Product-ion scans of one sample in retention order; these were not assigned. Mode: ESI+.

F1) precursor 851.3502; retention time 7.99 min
# Product m/z,I
153.053,202
161.129,88
226.946,104
257.223,126
261.161,107
275.242,125
356.917,90
362.927,115
410.263,95
425.267,1000
426.271,366
427.235,136
427.275,158
437.280,90
441.277,163
577.302,111
578.318,98
849.553,118

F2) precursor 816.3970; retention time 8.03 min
# Product m/z,I
176.006,316
177.162,426
207.114,284
268.091,368
271.169,309
349.220,361
365.167,316
373.196,316
380.737,322
390.258,290
408.191,329
449.301,284
540.319,1000
541.307,632
575.330,290
631.280,284
813.661,284
814.534,993

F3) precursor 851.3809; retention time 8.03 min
# Product m/z,I
149.134,11
153.053,119
154.056,11
163.077,13
271.203,16
273.144,11
273.219,89
274.222,29
407.256,38
425.268,1000
426.270,266
427.274,50
437.303,34
559.299,10
577.314,22
578.321,11
833.532,10
849.527,10

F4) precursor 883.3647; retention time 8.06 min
# Product m/z,I
153.055,562
254.197,266
259.226,277
271.138,266
273.218,1000
275.234,292
419.219,328
425.266,985
426.272,292
441.260,927
442.263,394
463.223,591
482.191,266
591.288,314
592.300,263
849.518,274
865.524,306
881.516,620

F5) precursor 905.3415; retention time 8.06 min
# Product m/z,I
173.018,320
255.208,320
259.130,346
273.220,340
295.134,353
297.095,314
357.057,386
425.262,595
447.252,1000
448.260,373
451.307,392
477.302,314
482.316,333
483.305,346
517.343,320
884.485,327
894.003,333
902.498,333

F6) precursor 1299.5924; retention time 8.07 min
# Product m/z,I
425.256,188
426.269,93
445.240,109
445.278,67
446.242,109
447.248,816
448.249,326
449.261,158
540.770,67
665.349,98
872.510,95
873.526,1000
874.530,549
875.530,327
876.529,187
887.559,84
890.526,86
1295.805,89

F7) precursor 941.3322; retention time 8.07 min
# Product m/z,I
139.037,67
153.055,67
161.134,73
297.216,75
298.230,68
425.274,83
447.250,1000
448.253,220
449.251,73
450.282,72
524.373,73
629.301,69
677.386,84
873.526,562
874.529,227
875.524,89
921.527,87
937.554,121

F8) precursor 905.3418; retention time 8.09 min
# Product m/z,I
185.131,344
273.223,324
381.087,311
391.721,324
406.252,305
419.276,338
421.231,344
425.263,324
444.272,318
447.243,404
463.273,377
481.369,305
607.609,318
617.325,430
629.287,351
862.527,371
903.494,954
903.536,1000

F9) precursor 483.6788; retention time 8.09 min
# Product m/z,I
135.077,111
151.075,73
153.056,79
165.090,1000
166.096,134
231.138,103
257.223,131
259.236,118
273.218,114
285.184,75
423.316,101
425.304,86
426.271,146
427.291,133
464.220,75
467.310,89
481.266,85
481.332,100

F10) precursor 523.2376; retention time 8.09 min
# Product m/z,I
163.009,598
163.098,649
189.089,572
219.142,636
375.722,740
415.046,558
426.273,818
445.745,636
463.317,1000
464.297,584
464.327,558
479.267,675
484.759,636
493.251,572
493.764,987
504.283,740
508.942,636
521.313,727

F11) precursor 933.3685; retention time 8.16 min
# Product m/z,I
175.034,105
367.221,143
411.213,129
433.265,99
439.207,203
447.249,1000
448.251,423
449.257,158
463.280,437
464.289,280
465.295,216
507.270,482
508.276,274
509.287,177
510.285,119
519.305,149
520.312,137
871.524,94

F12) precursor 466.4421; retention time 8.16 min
# Product m/z,I
135.077,249
149.095,236
151.073,1000
159.120,227
164.083,245
173.131,227
187.145,249
189.088,389
196.089,271
217.127,310
225.112,262
247.142,231
407.233,306
407.294,655
408.299,415
414.231,231
447.745,231
464.279,494

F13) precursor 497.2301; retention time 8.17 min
# Product m/z,I
149.133,107
177.053,421
187.143,114
201.161,110
231.104,177
273.220,172
275.236,126
294.167,96
434.269,101
448.248,96
451.282,1000
452.289,464
453.299,371
469.253,139
475.272,93
484.265,147
494.563,721
495.568,229

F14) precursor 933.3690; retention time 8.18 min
# Product m/z,I
411.214,191
412.219,119
439.204,167
447.248,1000
448.253,472
449.256,263
463.279,545
464.284,218
465.257,117
465.292,345
466.295,115
479.231,219
480.279,176
493.253,142
507.268,700
508.275,514
509.284,532
540.265,153

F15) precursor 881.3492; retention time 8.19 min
# Product m/z,I
153.055,311
271.206,302
273.218,1000
275.236,316
377.246,440
425.271,458
426.275,329
441.262,502
450.298,298
453.252,271
531.293,271
546.288,422
547.271,275
589.273,391
783.498,293
864.508,378
865.519,449
866.526,995

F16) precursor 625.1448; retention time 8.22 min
# Product m/z,I
451.211,485
452.204,701
465.217,522
466.222,783
466.282,485
492.210,1000
493.216,463
493.262,799
503.245,694
521.259,664
523.227,485
526.261,813
537.242,447
538.250,574
539.245,507
547.230,530
565.244,768
566.249,552

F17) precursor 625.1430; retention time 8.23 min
# Product m/z,I
391.197,368
451.203,379
452.237,373
465.230,649
477.274,528
479.247,356
492.209,471
493.257,483
494.247,397
521.255,540
523.239,420
537.248,397
538.256,1000
538.722,345
547.229,391
565.240,580
566.244,661
623.365,385

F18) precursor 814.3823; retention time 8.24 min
# Product m/z,I
173.023,353
255.214,368
268.095,522
269.103,346
270.115,434
275.184,397
325.217,346
366.225,397
369.128,331
390.261,324
403.253,324
497.247,412
540.307,1000
541.309,853
548.073,353
693.399,324
810.468,338
811.516,338

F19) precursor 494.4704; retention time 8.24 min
# Product m/z,I
153.052,767
174.132,784
175.144,767
177.048,700
226.942,850
230.134,950
242.273,833
366.171,833
374.735,1000
433.483,733
443.215,800
444.275,733
452.237,717
466.223,817
477.321,767
483.237,950
491.269,800
492.314,850

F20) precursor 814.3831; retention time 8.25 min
# Product m/z,I
171.115,184
219.095,169
268.095,663
269.115,192
270.108,172
271.205,172
274.208,188
275.237,169
288.931,172
450.153,192
466.543,188
508.353,184
518.978,169
540.306,1000
540.950,188
541.312,423
600.843,180
728.540,176

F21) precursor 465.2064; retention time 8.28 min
# Product m/z,I
153.015,111
175.075,153
229.118,104
242.284,172
257.147,118
269.154,120
323.387,125
327.153,106
349.160,106
350.879,111
369.201,104
379.092,101
429.237,179
447.279,120
449.255,116
462.178,118
463.278,1000
463.434,111

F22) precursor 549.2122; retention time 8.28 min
# Product m/z,I
143.071,797
147.119,681
151.070,725
169.085,754
191.009,783
245.137,812
273.066,754
293.191,710
297.154,623
322.173,841
391.162,623
400.229,638
429.301,681
470.298,696
476.756,797
505.343,1000
506.332,638
529.301,652

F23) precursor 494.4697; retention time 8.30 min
# Product m/z,I
111.119,773
135.079,818
151.075,864
164.152,788
185.061,652
199.140,803
249.148,652
337.177,1000
359.935,667
423.254,712
425.126,637
425.241,667
445.278,637
447.220,667
463.752,818
474.799,894
475.306,818
491.283,985

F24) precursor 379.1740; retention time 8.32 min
# Product m/z,I
127.038,61
133.095,28
151.150,29
153.017,1000
154.023,53
169.047,56
194.197,30
211.203,129
212.208,27
232.986,26
243.939,34
243.980,30
262.126,33
302.141,30
303.238,28
327.661,27
368.222,28
377.172,26

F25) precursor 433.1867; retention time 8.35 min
# Product m/z,I
127.110,111
137.098,205
164.082,267
165.089,1000
166.086,115
205.194,118
213.162,122
226.946,248
241.128,128
255.246,135
396.191,128
399.262,130
401.328,124
404.756,118
419.272,113
430.381,188
431.247,141
431.380,472

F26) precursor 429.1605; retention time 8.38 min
# Product m/z,I
109.104,279
137.127,192
151.072,349
153.052,214
158.969,218
164.084,192
165.089,1000
166.095,345
191.069,210
193.882,192
204.107,196
219.094,236
226.951,192
319.199,205
333.191,236
401.763,253
427.239,205
427.293,476

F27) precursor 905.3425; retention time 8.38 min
# Product m/z,I
187.074,203
243.144,209
274.232,199
439.251,242
447.247,1000
448.253,817
449.250,216
455.309,203
457.295,268
483.297,190
553.259,245
843.514,275
860.509,255
887.493,503
889.513,209
902.495,206
902.561,193
903.515,507

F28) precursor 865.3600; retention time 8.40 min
# Product m/z,I
119.083,299
153.053,506
175.144,240
255.209,476
257.222,308
259.209,351
273.219,1000
274.220,399
275.233,349
405.236,552
406.247,280
423.251,266
425.264,613
426.266,345
573.282,435
590.310,681
849.517,323
863.501,271

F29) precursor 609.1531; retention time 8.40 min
# Product m/z,I
326.222,307
475.215,230
477.220,300
485.230,376
515.239,310
519.229,233
521.249,411
531.230,533
532.241,233
549.240,397
550.257,1000
551.255,286
553.312,282
559.231,453
560.230,261
591.258,258
592.274,380
606.899,275

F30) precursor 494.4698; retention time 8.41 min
# Product m/z,I
111.115,645
125.093,671
160.063,721
163.151,582
173.127,607
231.067,607
265.170,937
313.173,684
318.811,671
409.208,582
424.765,835
427.284,1000
436.733,658
452.275,709
454.283,696
462.766,671
473.196,595
489.016,582

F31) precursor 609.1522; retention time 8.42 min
# Product m/z,I
388.247,567
475.218,495
476.212,910
486.201,559
488.202,559
489.223,495
503.243,549
515.251,486
522.218,639
531.240,622
534.274,495
550.249,648
551.266,675
553.310,847
559.233,1000
570.356,639
591.346,531
606.895,595

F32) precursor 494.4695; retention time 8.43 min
# Product m/z,I
153.055,1000
158.168,803
179.137,738
217.047,738
257.233,951
261.109,787
273.225,754
288.319,886
301.242,902
325.184,771
328.223,853
363.799,1000
368.184,738
409.256,771
446.219,771
463.228,754
476.304,803
491.318,738

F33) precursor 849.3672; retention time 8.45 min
# Product m/z,I
133.100,149
167.065,149
187.148,206
255.209,260
257.224,190
271.203,176
273.221,1000
275.235,220
301.068,309
423.253,299
425.269,741
426.267,322
437.272,232
559.299,173
575.304,171
577.313,441
578.312,253
847.516,210

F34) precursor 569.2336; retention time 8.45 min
# Product m/z,I
173.080,725
226.952,1000
236.009,884
249.078,797
253.789,594
266.091,623
273.220,696
289.192,637
290.187,594
301.191,768
362.927,725
369.235,811
441.177,754
467.279,696
503.404,768
530.311,652
540.335,666
566.381,956

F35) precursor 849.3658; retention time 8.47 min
# Product m/z,I
151.037,210
153.052,274
167.068,163
217.157,157
257.216,159
271.199,175
273.219,843
274.225,276
301.075,264
303.085,359
305.107,159
423.250,307
425.267,1000
426.275,346
557.289,198
575.289,254
577.316,198
831.516,161

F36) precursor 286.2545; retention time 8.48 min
# Product m/z,I
149.129,588
198.024,475
205.043,450
215.045,362
222.107,750
231.105,663
232.112,687
241.117,813
243.117,488
243.241,725
247.073,450
269.298,488
283.887,663
284.206,500
284.296,1000

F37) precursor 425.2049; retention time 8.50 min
# Product m/z,I
133.100,375
149.032,203
151.039,223
151.075,1000
152.080,207
153.055,481
173.130,281
177.160,313
190.089,250
197.135,211
257.223,274
260.252,231
283.167,211
299.164,211
351.745,231
409.271,266
414.969,207
423.365,379

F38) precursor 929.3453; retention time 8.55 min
# Product m/z,I
303.087,86
315.120,75
399.213,67
456.323,90
463.234,65
503.252,78
613.277,187
655.294,120
656.295,65
657.315,71
885.492,78
886.494,94
887.507,1000
888.510,740
889.517,181
925.508,64
927.493,156
927.536,66

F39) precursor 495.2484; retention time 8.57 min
# Product m/z,I
162.943,667
226.950,1000
242.285,643
245.022,607
288.918,774
362.934,678
427.251,619
437.268,928
439.273,607
448.180,643
452.361,667
460.496,631
462.321,678
477.456,678
481.783,631
492.795,654
493.246,619
493.297,952

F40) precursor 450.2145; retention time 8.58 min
# Product m/z,I
149.129,186
176.075,203
193.049,224
194.132,376
201.074,198
226.948,266
266.114,198
273.232,283
307.251,249
325.170,253
344.321,186
393.215,190
398.770,219
415.248,245
432.262,194
445.208,241
447.287,1000
448.293,283

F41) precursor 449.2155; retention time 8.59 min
# Product m/z,I
175.069,123
186.066,133
197.053,125
257.237,125
283.303,138
307.253,123
308.206,147
353.197,128
383.213,120
387.250,363
388.257,241
389.290,145
404.243,123
411.372,162
433.277,133
440.345,138
447.248,904
447.288,1000

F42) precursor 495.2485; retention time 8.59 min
# Product m/z,I
127.113,781
135.116,844
201.037,844
203.144,891
215.128,797
217.084,1000
245.190,844
362.935,719
363.192,734
444.778,765
452.361,719
452.732,922
455.331,750
455.747,813
458.734,719
477.759,719
484.840,859
493.283,891

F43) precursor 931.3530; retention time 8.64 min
# Product m/z,I
226.948,338
273.225,286
423.241,270
449.232,718
449.303,205
450.223,208
475.279,218
476.277,230
505.304,201
615.259,325
657.303,451
658.297,309
888.496,227
888.540,201
889.486,1000
890.488,344
928.549,367
929.513,243

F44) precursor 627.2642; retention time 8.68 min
# Product m/z,I
153.054,353
161.021,387
169.108,387
173.079,573
212.100,373
249.072,373
308.867,353
448.150,333
461.256,320
495.267,1000
524.313,313
547.234,327
547.989,387
552.259,333
553.354,533
581.343,453
624.380,367
625.239,387

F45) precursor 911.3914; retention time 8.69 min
# Product m/z,I
151.111,340
265.104,888
273.217,1000
299.053,268
345.095,567
363.109,673
425.266,315
472.305,274
507.263,533
508.279,327
555.271,399
573.285,368
619.322,633
620.326,486
781.500,365
871.515,477
893.554,308
909.536,324

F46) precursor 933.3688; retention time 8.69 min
# Product m/z,I
226.950,242
267.121,179
299.060,179
447.249,207
453.245,200
467.263,221
527.160,179
561.319,428
598.279,239
608.334,231
625.257,228
659.304,228
872.508,196
888.515,211
889.517,1000
890.522,354
892.509,207
931.531,389

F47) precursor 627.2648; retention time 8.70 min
# Product m/z,I
171.117,280
183.036,331
301.146,306
319.216,312
408.263,420
453.272,414
463.297,344
463.781,287
495.268,1000
496.279,484
509.314,306
513.273,471
514.295,306
553.360,344
588.726,357
621.171,280
625.294,363
625.385,395

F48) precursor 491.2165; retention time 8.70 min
# Product m/z,I
137.127,361
173.080,292
201.088,298
220.098,1000
221.105,292
255.058,312
280.141,305
377.003,389
421.342,423
448.255,319
449.255,305
451.306,389
452.330,333
462.257,430
467.784,549
468.286,625
473.261,298
489.308,340

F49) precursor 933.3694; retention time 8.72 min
# Product m/z,I
141.093,411
226.951,411
273.224,395
300.201,411
360.150,434
447.246,604
448.259,674
491.312,426
561.310,488
562.327,457
619.352,426
659.308,450
888.515,651
889.502,721
890.544,504
891.561,519
931.522,1000
931.564,504

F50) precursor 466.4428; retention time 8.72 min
# Product m/z,I
143.071,392
151.073,872
161.137,480
163.142,616
175.153,560
187.042,376
191.069,488
221.155,424
242.284,961
243.281,400
337.224,368
346.173,456
410.315,368
443.273,376
446.770,368
447.254,408
463.334,752
464.297,1000

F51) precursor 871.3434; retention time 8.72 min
# Product m/z,I
153.057,196
187.143,199
255.216,184
274.220,214
425.270,636
447.251,320
448.248,278
448.294,282
453.258,188
597.283,1000
598.284,414
599.300,481
600.280,203
654.852,184
671.439,192
712.905,184
850.548,203
869.484,695

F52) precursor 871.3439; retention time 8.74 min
# Product m/z,I
226.958,159
274.220,98
425.269,129
441.264,144
447.252,156
448.255,194
466.530,122
471.173,86
528.299,81
581.248,83
597.281,1000
597.907,81
598.283,392
599.284,98
600.295,109
867.534,100
868.541,156
869.493,254

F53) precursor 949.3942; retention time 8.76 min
# Product m/z,I
238.086,148
427.243,393
441.282,150
447.250,1000
448.253,322
523.302,265
524.306,238
525.302,331
526.313,421
557.303,148
697.335,148
885.526,156
887.506,178
905.516,150
905.568,167
908.999,180
945.432,161
947.544,375

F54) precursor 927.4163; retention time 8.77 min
# Product m/z,I
153.054,164
271.200,133
273.219,345
289.138,178
407.253,129
425.266,1000
426.275,285
427.285,127
448.253,207
471.291,155
485.325,118
486.307,153
494.577,182
503.330,162
861.550,118
887.509,180
911.559,333
912.564,249

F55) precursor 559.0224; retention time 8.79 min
# Product m/z,I
113.055,105
151.067,105
191.069,107
223.065,210
225.065,139
226.044,98
271.087,107
283.046,98
284.058,128
301.209,1000
302.207,125
357.069,161
375.127,101
423.224,98
445.273,101
471.267,98
497.390,98
512.075,105

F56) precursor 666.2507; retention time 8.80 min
# Product m/z,I
156.137,677
193.096,363
199.112,395
210.103,395
219.013,363
237.141,395
269.236,379
311.281,427
355.212,427
392.149,1000
414.842,387
425.323,411
477.262,782
625.443,387
627.482,371
649.511,451
651.528,435
663.428,548

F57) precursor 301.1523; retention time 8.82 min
# Product m/z,I
103.076,54
124.121,61
131.104,65
159.082,63
179.095,62
188.170,52
200.986,51
201.195,58
239.230,130
240.239,167
257.243,321
258.249,1000
267.205,55
275.260,117
276.260,168
276.291,54
283.164,54
299.215,51

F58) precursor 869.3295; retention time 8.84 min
# Product m/z,I
153.054,252
273.218,566
425.270,273
445.235,419
447.247,635
448.249,265
549.301,318
573.296,271
590.306,525
591.312,491
592.315,314
595.263,694
596.271,411
719.460,464
720.466,348
865.542,1000
866.539,697
867.538,369

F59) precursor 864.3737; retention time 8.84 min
# Product m/z,I
173.018,154
273.219,429
425.262,112
435.247,135
436.243,178
437.257,121
447.250,856
448.252,637
548.296,271
549.307,124
572.303,251
573.297,223
590.309,914
591.313,291
592.308,169
595.265,191
861.526,1000
862.527,342

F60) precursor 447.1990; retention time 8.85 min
# Product m/z,I
159.114,486
173.016,912
213.174,486
244.188,486
277.084,757
285.213,505
295.192,786
303.225,534
313.213,806
359.157,981
359.252,486
360.160,1000
381.296,495
387.242,505
404.249,486
427.224,816
445.232,884
445.285,553

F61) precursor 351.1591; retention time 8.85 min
# Product m/z,I
107.083,134
144.116,141
150.061,152
167.007,185
181.125,134
182.969,134
196.136,170
207.031,163
218.180,210
227.053,130
273.214,149
305.902,159
318.137,130
321.079,152
349.184,1000
349.229,159
351.156,257

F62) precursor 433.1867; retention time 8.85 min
# Product m/z,I
95.085,242
149.064,265
153.020,1000
165.090,996
178.093,247
187.151,260
226.953,251
305.241,377
327.172,247
333.185,256
372.239,265
413.269,399
417.290,327
430.283,377
430.329,305
430.378,1000
431.272,601
431.382,839

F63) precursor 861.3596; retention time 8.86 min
# Product m/z,I
273.220,327
301.210,261
302.214,146
425.265,155
435.242,178
435.271,243
437.260,162
440.300,142
447.251,1000
448.254,478
449.249,227
466.536,240
573.288,229
590.310,327
591.312,158
858.546,153
858.658,156
859.532,281

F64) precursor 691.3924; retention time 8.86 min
# Product m/z,I
170.125,392
261.200,440
273.226,536
295.144,400
296.122,408
314.234,456
381.300,352
407.275,408
432.242,496
453.229,392
608.350,376
687.501,544
687.564,496
688.362,376
688.490,1000
689.309,392
689.421,464
689.508,432

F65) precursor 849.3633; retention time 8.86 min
# Product m/z,I
109.099,294
135.116,259
153.052,550
187.148,444
256.208,212
273.220,962
274.224,312
295.192,356
301.209,332
421.223,241
423.249,247
425.265,1000
426.269,262
551.429,435
557.289,259
575.299,215
577.314,327
847.509,444

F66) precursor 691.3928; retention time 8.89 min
# Product m/z,I
119.089,298
123.080,309
211.111,275
268.302,304
302.214,388
313.307,292
425.267,298
448.256,275
471.242,281
557.571,309
569.754,275
611.337,298
677.482,304
687.493,573
688.495,1000
688.608,304
689.422,275
689.508,517

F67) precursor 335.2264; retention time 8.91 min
# Product m/z,I
103.989,623
111.960,571
126.994,597
135.117,597
147.112,818
151.143,558
153.020,558
191.139,597
195.142,545
241.262,662
249.185,584
255.202,597
314.206,740
315.774,545
331.940,584
333.101,675
333.208,1000
335.222,545

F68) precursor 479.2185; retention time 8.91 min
# Product m/z,I
135.077,254
147.059,249
179.063,231
187.143,278
193.010,243
273.223,343
332.281,260
339.246,278
349.253,284
366.271,254
414.356,249
436.288,237
441.369,254
445.199,249
449.268,396
472.712,231
477.148,260
477.288,1000

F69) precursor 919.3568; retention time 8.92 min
# Product m/z,I
191.992,517
203.068,535
227.960,414
257.071,423
333.210,448
360.105,431
425.270,440
432.258,423
480.321,673
493.249,698
564.241,474
623.243,526
647.293,448
875.512,474
876.591,526
881.558,423
917.500,500
917.539,1000

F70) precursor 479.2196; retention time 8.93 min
# Product m/z,I
199.176,500
213.061,478
245.967,489
255.221,533
265.215,619
274.221,543
295.198,554
325.048,576
329.205,554
343.915,533
441.290,609
445.320,511
445.816,489
450.255,511
461.282,576
461.718,587
476.379,533
477.297,1000

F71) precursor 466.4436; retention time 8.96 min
# Product m/z,I
95.095,14
152.145,11
190.085,40
191.085,25
219.080,11
228.101,12
243.219,13
297.964,11
340.209,13
398.337,14
398.448,13
399.350,32
407.174,11
446.282,13
463.776,16
464.315,1000
464.736,12
464.924,13

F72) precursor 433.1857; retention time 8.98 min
# Product m/z,I
153.050,439
158.958,395
165.085,377
172.121,491
187.124,403
191.101,386
226.950,1000
252.874,403
283.176,430
312.307,465
322.141,465
353.000,342
357.169,386
373.168,491
424.245,421
430.315,482
430.383,342
431.258,588

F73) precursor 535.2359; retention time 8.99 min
# Product m/z,I
126.898,381
161.129,358
165.091,343
187.066,448
197.081,328
227.131,358
244.135,381
270.969,328
302.792,321
311.232,351
435.245,351
439.290,478
465.295,343
475.312,1000
479.732,328
491.314,470
492.251,433
533.291,530

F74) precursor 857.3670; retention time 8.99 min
# Product m/z,I
105.069,91
167.065,84
173.020,163
215.169,93
229.193,89
273.219,125
287.232,146
419.251,82
425.268,82
429.230,86
447.251,1000
448.254,653
449.258,177
455.344,109
634.357,86
655.392,89
853.474,88
855.523,109

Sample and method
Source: Cyanobacteria
MS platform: maXis
Preparation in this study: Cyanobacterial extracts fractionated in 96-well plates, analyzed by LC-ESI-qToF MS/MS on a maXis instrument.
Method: LC-ESI-qToF MS/MS, maXis
Study: Cyanobacteria
Accession: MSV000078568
